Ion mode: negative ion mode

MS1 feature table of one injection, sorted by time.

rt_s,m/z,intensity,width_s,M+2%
552,174.874,1.7e1,5,-
553,125.930,2.1e1,7,-
553,112.990,1.1e1,24,-
553,206.982,2.3e1,4,-
553,287.783,7.1e0,6,-
554,134.991,1.8e1,7,-
554,556.028,1.8e1,9,-
554,293.184,1.6e1,4,-
554,187.856,1.3e1,9,-
554,126.933,7.1e0,3,-
555,531.098,5.0e1,13,-
555,160.920,5.1e0,4,-
555,262.860,1.2e1,4,-
555,103.920,1.2e1,4,-
555,178.986,1.2e1,5,-
556,236.108,2.9e1,8,-
556,190.869,5.1e0,5,-
557,144.929,3.1e1,11,-
558,528.107,1.1e1,6,-
559,183.016,1.2e1,8,-
559,136.891,5.1e0,5,-
559,586.033,5.1e0,4,-
559,145.934,2.3e1,14,-
559,647.024,1.5e1,3,-
559,143.992,5.1e0,4,-
560,532.100,1.4e1,4,-
560,146.939,1.8e1,5,-
561,218.873,1.3e1,5,-
561,134.899,1.3e1,5,-
562,676.025,1.0e1,4,-
563,125.878,1.1e1,4,-
563,105.935,5.2e0,6,-
563,178.979,1.5e1,13,-
563,438.094,8.1e0,4,-
564,118.932,1.7e1,3,-
564,173.881,1.6e1,6,-
564,146.941,2.3e1,6,-
564,112.994,6.7e0,8,-
565,183.016,1.5e1,11,-
565,145.930,2.0e1,5,-
565,134.987,1.6e1,2,-
566,162.982,1.6e1,5,-
566,187.979,8.1e0,10,-
567,114.942,1.5e1,6,-
567,172.869,1.1e1,7,-
567,134.991,1.4e1,3,-
567,134.901,1.3e1,13,-
568,144.928,3.2e1,8,-
568,173.875,1.9e1,5,-
568,143.991,5.1e0,4,-
569,368.982,4.5e1,12,-
569,102.950,4.0e1,15,-
569,206.977,3.2e1,5,-
569,378.785,7.1e0,3,-
569,198.870,6.1e0,5,-
569,129.926,5.1e0,4,-
570,103.924,1.9e1,22,-
571,145.935,2.7e1,6,-
571,126.936,1.2e1,3,-
571,190.872,8.1e0,4,-
571,125.875,8.1e0,9,-
572,137.012,3.9e1,47,-
572,112.985,8.1e0,3,-
572,173.931,8.1e0,3,-
572,129.932,6.1e0,4,-
573,218.875,1.4e1,4,-
573,317.789,5.1e0,5,-
574,134.994,1.0e1,7,-
574,127.941,8.1e0,5,-
574,127.872,9.1e0,5,-
575,190.929,1.5e1,9,-
575,101.937,1.3e1,5,-
575,123.907,5.5e0,6,-
575,218.879,1.1e1,4,-
576,114.941,1.6e1,4,-
577,102.951,3.6e1,10,-
577,114.937,1.8e1,12,-
577,218.872,1.5e1,8,-
578,168.995,1.2e1,9,-
578,172.863,1.0e1,5,-
578,187.981,8.1e0,4,-
579,118.928,1.0e1,8,-
579,113.936,7.1e0,4,-
579,103.927,1.9e1,3,-
579,118.997,1.1e1,5,-
580,395.244,6.1e0,9,-
581,117.931,3.6e1,7,-
581,183.018,1.5e1,9,-
581,174.880,1.9e1,5,-
582,162.989,2.1e1,10,-
582,134.996,1.2e1,5,-
583,112.988,9.2e0,13,-
583,145.933,2.0e1,5,-
584,101.942,1.1e1,5,-
585,165.911,5.5e0,3,-
586,272.793,1.2e1,5,-
587,145.934,2.5e1,5,-
588,368.981,3.3e1,10,-
588,187.978,8.1e0,6,-
588,431.205,5.1e0,3,-
589,368.985,3.7e1,9,-
589,199.858,1.5e1,6,-
589,190.926,1.1e1,6,-
589,134.989,1.1e1,3,-
589,118.937,7.7e0,5,-
589,531.281,5.4e1,6,-
589,183.018,1.3e1,5,-
589,190.876,5.1e0,4,-
590,174.876,1.2e1,5,-
590,485.281,5.8e1,5,-
590,102.951,4.1e1,15,-
590,249.189,3.9e1,6,-
590,134.902,1.9e1,5,-
590,113.926,6.6e0,5,-
591,146.941,2.2e1,7,-
591,187.858,1.1e1,8,-
591,459.231,1.0e1,3,-
591,154.942,5.1e0,5,-
592,101.939,1.6e1,6,-
592,339.204,6.5e0,3,-
592,144.926,3.8e1,21,-
593,532.290,2.3e1,6,-
593,1039.525,1.0e1,3,-
594,532.282,1.7e1,4,-
594,172.869,1.4e1,3,-
594,485.283,4.8e1,21,-
594,118.930,1.4e1,2,-
594,187.855,1.1e1,5,-
595,1068.557,8.1e0,7,-
596,112.989,1.0e1,4,-
596,134.991,1.5e1,22,-
596,585.198,8.1e0,4,-
596,287.781,7.1e0,9,-
596,235.926,6.1e0,4,-
597,216.864,1.4e1,3,-
597,125.932,3.6e1,17,-
597,206.981,2.4e1,3,-
598,135.909,1.0e1,6,-
598,183.019,1.4e1,4,-
598,125.885,7.1e0,5,-
599,217.857,1.3e1,3,-
599,187.977,7.1e0,8,-
599,1067.514,1.1e1,4,-
600,146.941,2.0e1,9,-
600,134.897,1.8e1,13,-
600,117.932,3.5e1,22,-
601,206.976,2.8e1,4,-
601,118.993,1.3e1,5,-
601,134.900,1.8e1,13,-
601,173.872,1.2e1,5,-
601,368.985,1.0e1,6,-
601,188.863,1.0e1,5,-
601,142.931,5.1e0,5,-
602,531.285,4.2e1,6,-
602,216.857,9.6e0,5,-
602,128.933,9.1e0,5,-
603,183.014,1.2e1,5,-
604,249.192,2.6e1,7,-
604,127.870,6.1e0,6,-
604,114.939,2.6e1,11,-
604,774.289,1.3e1,7,-
604,142.944,6.1e0,4,-
605,100.936,6.5e1,73,-
605,187.855,1.3e1,2,-
605,459.204,7.1e0,5,-
605,136.898,8.1e0,5,-
605,119.915,6.1e0,4,-
606,585.203,6.1e0,6,-
606,145.932,2.9e1,17,-
606,218.879,9.1e0,5,-
606,126.935,6.1e0,3,-
607,206.977,2.4e1,4,-
607,146.945,2.1e1,4,-
607,174.879,2.0e1,3,-
607,113.930,8.1e0,7,-
607,198.870,5.1e0,5,-
608,101.942,1.9e1,5,-
609,249.189,3.8e1,5,-
609,206.981,2.3e1,7,-
609,143.997,6.2e0,11,-
610,584.209,9.9e0,7,-
610,163.905,5.2e0,5,-
610,199.855,2.1e1,9,-
611,125.931,3.3e1,15,-
612,249.194,3.1e1,3,-
612,486.287,1.4e1,7,-
612,1009.526,5.1e0,4,-
613,287.803,9.8e0,3,-
613,112.988,8.1e0,3,-
613,200.850,5.7e0,6,-
614,178.984,1.1e1,4,-
614,171.877,7.1e0,5,-
614,127.871,6.1e0,4,-
615,143.991,7.0e0,4,-
615,128.934,6.5e0,4,-
615,172.861,6.1e0,3,-
615,188.870,5.1e0,5,-
615,183.015,1.4e1,6,-
615,119.002,9.1e0,8,-
615,1067.552,8.1e0,4,-
616,249.191,3.8e1,6,-
616,162.989,1.9e1,8,-
616,215.865,8.1e0,4,-
616,172.888,8.6e0,5,-
616,650.321,6.1e0,7,-
617,129.940,8.0e0,5,-
618,485.281,4.3e1,5,-
618,531.290,4.1e1,3,-
618,722.370,2.2e1,6,-
619,174.874,2.2e1,5,-
619,136.900,1.0e1,3,-
619,532.281,1.7e1,8,-
619,127.944,9.4e0,5,-
620,146.938,2.0e1,3,-
620,162.984,1.8e1,4,-
620,459.224,1.0e1,6,-
621,112.992,1.0e1,14,-
621,187.857,1.3e1,3,-
622,187.982,9.1e0,6,-
622,137.013,4.1e1,27,-
622,101.934,1.4e1,4,-
622,262.869,1.1e1,5,-
623,125.933,3.9e1,14,-
623,162.989,2.3e1,4,-
623,117.931,3.0e1,6,-
623,1067.572,1.1e1,11,-
624,118.996,1.4e1,3,-
624,114.935,1.6e1,18,-
625,118.931,1.4e1,5,-
625,352.848,8.1e0,5,-
625,103.925,1.6e1,3,-
626,126.933,6.1e0,4,-
626,649.309,1.2e1,4,-
626,134.994,1.1e1,3,-
626,287.784,7.1e0,3,-
626,147.899,5.7e0,3,-
627,418.971,1.7e1,4,-
627,775.290,8.1e0,6,-
627,134.897,2.0e1,8,-
627,135.905,1.1e1,8,-
628,102.951,3.8e1,27,-
628,145.933,2.3e1,16,-
628,174.880,1.7e1,9,-
629,206.976,2.8e1,6,-
629,118.929,1.8e1,4,-
629,199.858,1.5e1,5,-
629,676.372,3.8e1,17,-
629,198.875,7.1e0,7,-
630,144.928,4.2e1,29,-
630,352.864,8.1e0,7,-
630,722.370,2.4e1,6,-
630,173.876,2.0e1,14,-
630,127.936,8.1e0,6,-
631,200.861,1.5e1,3,-
631,118.016,8.1e0,4,-
631,125.878,1.5e1,5,-
632,117.933,3.5e1,10,-
632,171.935,8.1e0,4,-
632,189.861,6.1e0,6,-
633,103.922,1.7e1,15,-
633,721.385,5.6e1,5,-
633,774.274,9.1e0,5,-
634,172.870,1.3e1,8,-
635,125.931,3.4e1,10,-
635,162.989,1.3e1,12,-
635,122.896,6.1e0,5,-
636,118.924,9.1e0,6,-
638,273.800,1.0e1,4,-
638,235.943,9.1e0,4,-
639,134.993,1.2e1,4,-
639,218.880,9.0e0,5,-
639,100.937,5.5e1,9,-
639,118.996,9.9e0,12,-
639,171.937,8.1e0,4,-
640,206.978,2.4e1,8,-
640,173.876,2.2e1,6,-
640,183.019,1.6e1,10,-
641,290.787,6.1e0,5,-
642,134.899,1.7e1,8,-
642,162.934,5.1e0,8,-
642,145.935,2.0e1,24,-
642,103.924,1.9e1,4,-
642,218.869,8.1e0,7,-
643,187.862,1.0e1,4,-
645,118.936,8.1e0,4,-
645,188.863,5.1e0,4,-
645,173.932,5.1e0,9,-
645,144.927,4.1e1,5,-
645,162.984,1.7e1,4,-
645,112.991,1.6e1,6,-
645,272.795,1.3e1,4,-
645,190.931,9.1e0,5,-
645,216.863,9.1e0,4,-
646,297.156,5.1e0,5,-
646,200.868,1.0e1,5,-
646,126.935,9.1e0,5,-
647,339.206,5.1e0,7,-
647,125.932,3.6e1,10,-
647,173.871,1.6e1,4,-
647,162.987,1.4e1,4,-
647,118.921,7.1e0,4,-
647,245.815,6.1e0,4,-
648,215.872,7.1e0,3,-
648,174.877,2.1e1,8,-
649,198.872,8.9e0,4,-
650,199.851,1.4e1,4,-
650,127.870,5.1e0,5,-
651,206.974,2.2e1,10,-
651,187.979,7.4e0,5,-
652,101.940,1.2e1,4,-
653,136.897,7.1e0,12,-
653,190.934,1.2e1,6,-
654,134.993,1.1e1,11,-
654,187.851,9.1e0,5,-
655,126.937,6.1e0,6,-
655,127.876,5.1e0,5,-
656,101.930,9.1e0,4,-
656,183.017,1.2e1,4,-
657,200.859,1.1e1,3,-
657,218.878,1.0e1,6,-
657,225.895,6.1e0,4,-
658,173.932,7.1e0,7,-
659,125.933,4.2e1,15,-
659,187.981,5.5e0,4,-
660,114.939,1.9e1,15,-
660,206.981,2.5e1,4,-
660,114.941,2.0e1,4,-
661,144.927,3.7e1,14,-
661,172.873,1.8e1,4,-
661,183.022,1.3e1,4,-
661,101.948,1.1e1,4,-
661,146.942,2.0e1,10,-
662,176.862,7.1e0,4,-
663,621.451,9.1e0,8,-
663,101.936,1.4e1,4,-
664,117.932,4.4e1,53,-
664,178.981,1.2e1,7,-
664,118.929,1.3e1,3,-
665,144.928,3.7e1,4,-
665,160.911,5.1e0,3,-
666,297.163,7.1e0,4,-
667,155.864,7.1e0,5,-
667,200.865,1.1e1,6,-
667,513.306,9.1e0,5,-
667,187.854,8.1e0,7,-
668,125.879,1.0e1,5,-
668,136.895,9.1e0,5,-
668,262.865,1.0e1,7,-
669,134.995,7.1e0,4,-
669,126.936,6.1e0,8,-
669,560.304,5.1e0,3,-
670,101.943,1.5e1,5,-
670,134.989,1.4e1,15,-
670,112.991,1.0e1,7,-
671,144.925,4.1e1,8,-
671,103.927,1.6e1,2,-
671,172.871,1.5e1,6,-
671,101.937,1.9e1,9,-
673,206.977,3.2e1,3,-
673,559.318,1.0e1,5,-
674,125.930,3.6e1,3,-
674,118.934,1.7e1,7,-
674,110.949,5.1e0,3,-
674,102.952,2.8e1,19,-
674,187.853,1.1e1,4,-
674,190.932,9.1e0,3,-
675,216.858,1.3e1,4,-
675,162.991,1.5e1,6,-
676,145.935,2.1e1,15,-
676,114.937,1.7e1,5,-
676,165.902,5.1e0,8,-
676,217.873,1.1e1,5,-
676,178.983,1.0e1,3,-
676,287.778,9.1e0,5,-
676,277.144,7.9e0,3,-
676,171.882,5.1e0,6,-
677,144.926,3.2e1,6,-
677,173.877,1.8e1,10,-
677,113.930,9.1e0,6,-
677,183.015,9.1e0,7,-
678,187.856,1.4e1,6,-
678,118.993,9.1e0,7,-
679,190.930,1.1e1,6,-
679,126.939,1.0e1,4,-
680,206.982,3.0e1,8,-
681,125.933,3.9e1,36,-
681,127.931,1.1e1,5,-
681,125.884,6.1e0,5,-
681,123.908,8.1e0,6,-
682,199.859,1.5e1,4,-
682,114.939,2.0e1,11,-
682,175.876,7.0e0,4,-
682,129.940,5.1e0,4,-
684,621.442,1.5e1,6,-
684,118.935,1.4e1,9,-
685,206.978,2.3e1,13,-
685,136.896,8.1e0,6,-
685,174.877,1.8e1,3,-
686,485.281,1.2e1,4,-
686,287.778,9.1e0,3,-
